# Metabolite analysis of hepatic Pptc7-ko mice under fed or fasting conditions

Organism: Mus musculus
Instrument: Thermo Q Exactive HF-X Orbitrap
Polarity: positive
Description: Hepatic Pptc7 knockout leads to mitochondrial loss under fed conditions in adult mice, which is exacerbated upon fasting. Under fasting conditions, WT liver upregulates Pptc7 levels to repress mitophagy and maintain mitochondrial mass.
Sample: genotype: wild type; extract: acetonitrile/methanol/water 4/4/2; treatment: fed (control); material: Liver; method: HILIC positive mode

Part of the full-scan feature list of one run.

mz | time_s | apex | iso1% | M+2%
444.3685 | 484 | 3.0e5 | - | -
124.0870 | 485 | 1.1e6 | - | -
566.3217 | 485 | 5.9e5 | 37 | -
212.0950 | 485 | 1.1e6 | - | -
440.3369 | 485 | 8.3e5 | 26 | -
415.2110 | 485 | 5.7e5 | - | -
538.3867 | 485 | 4.8e5 | 26 | -
548.3718 | 485 | 3.2e5 | - | -
298.2012 | 485 | 3.0e5 | - | -
147.0764 | 485 | 2.8e5 | - | -
424.3418 | 485 | 2.5e5 | - | -
358.2586 | 486 | 2.9e6 | 22 | -
118.0865 | 486 | 1.7e6 | - | -
152.0706 | 486 | 1.3e6 | - | -
274.2738 | 486 | 1.2e6 | - | -
114.0665 | 486 | 9.4e5 | - | -
602.3496 | 486 | 7.9e5 | - | -
358.2071 | 486 | 5.0e5 | - | -
233.1132 | 486 | 5.0e5 | - | -
150.1122 | 486 | 4.1e5 | - | -
574.3174 | 486 | 3.8e5 | - | -
253.1279 | 486 | 3.5e5 | - | -
270.1546 | 486 | 3.1e5 | - | -
106.0866 | 486 | 2.5e5 | - | -
242.0997 | 486 | 2.4e5 | - | -
129.1023 | 486 | 2.5e6 | - | -
202.1437 | 486 | 2.0e6 | 11 | -
416.3370 | 486 | 1.9e6 | 30 | -
414.3214 | 486 | 1.6e6 | 26 | -
136.0618 | 486 | 1.4e6 | - | -
708.5112 | 486 | 9.3e5 | 56 | -
111.0920 | 486 | 8.5e5 | - | -
101.0714 | 486 | 8.3e5 | - | -
146.1175 | 486 | 5.8e5 | - | -
125.1074 | 486 | 5.8e5 | - | -
230.2478 | 486 | 5.7e5 | - | -
188.1281 | 486 | 4.8e5 | - | -
102.0918 | 486 | 4.7e5 | - | -
100.0874 | 486 | 4.4e5 | - | -
460.2694 | 486 | 3.4e5 | - | -
562.3277 | 486 | 3.3e5 | - | -
305.1607 | 486 | 3.3e5 | - | -
310.2009 | 486 | 3.1e5 | - | -
189.1234 | 486 | 2.8e5 | - | -
510.3556 | 487 | 1.8e6 | 28 | -
275.1099 | 487 | 1.8e6 | - | -
473.2645 | 487 | 1.4e6 | 27 | -
211.0122 | 487 | 7.5e5 | - | -
290.2324 | 487 | 4.8e5 | - | -
618.3074 | 487 | 3.9e5 | - | -
412.3052 | 487 | 3.7e5 | - | -
560.3122 | 487 | 3.5e5 | - | -
98.0969 | 487 | 2.6e5 | - | -
558.2955 | 488 | 1.1e6 | 25 | -
261.2172 | 488 | 4.9e5 | - | -
532.3369 | 488 | 4.5e5 | 55 | -
624.3247 | 488 | 3.9e5 | - | -
398.2414 | 488 | 3.4e5 | - | -
508.3415 | 488 | 3.1e5 | - | -
279.6469 | 488 | 2.6e5 | - | -
495.6164 | 488 | 2.5e5 | - | -
527.3129 | 488 | 2.5e5 | - | -
363.1623 | 488 | 1.1e6 | 17 | -
576.2808 | 488 | 9.6e5 | 36 | 33
288.1600 | 488 | 6.2e5 | - | -
515.3131 | 488 | 6.2e5 | - | -
554.3923 | 488 | 3.9e5 | - | -
386.2899 | 488 | 3.6e5 | - | -
497.0548 | 488 | 3.4e5 | - | -
437.1925 | 488 | 3.3e5 | - | -
540.3061 | 488 | 3.3e5 | - | -
356.2428 | 488 | 3.1e5 | - | -
600.3263 | 489 | 2.6e6 | 23 | 11
594.3076 | 489 | 2.1e6 | 34 | -
578.3300 | 489 | 1.4e6 | 32 | 14
516.3057 | 489 | 1.3e6 | 37 | -
603.2978 | 489 | 1.3e6 | 33 | -
685.4353 | 489 | 1.2e6 | 52 | -
616.2902 | 489 | 7.1e5 | 26 | -
507.3245 | 489 | 4.0e5 | 90 | -
207.1127 | 489 | 3.7e5 | - | -
701.4091 | 489 | 3.5e5 | 56 | -
682.3236 | 489 | 2.7e5 | - | -
302.3051 | 489 | 2.6e5 | - | -
268.9982 | 489 | 3.3e6 | - | -
284.9722 | 489 | 7.5e5 | - | -
79.9903 | 489 | 4.5e5 | - | -
583.3246 | 489 | 3.5e5 | - | -
504.3059 | 489 | 2.7e5 | - | -
228.0217 | 489 | 2.5e5 | - | -
217.1546 | 490 | 2.2e6 | 9 | -
130.0975 | 490 | 1.2e6 | - | -
202.9692 | 490 | 8.3e5 | - | -
111.0920 | 490 | 8.1e5 | - | -
482.3241 | 490 | 8.1e5 | 30 | -
120.9664 | 490 | 6.3e5 | - | -
160.1332 | 490 | 4.3e5 | - | -
135.0029 | 490 | 4.3e5 | - | -
153.1022 | 490 | 3.0e5 | - | -
804.5510 | 491 | 4.1e5 | - | -
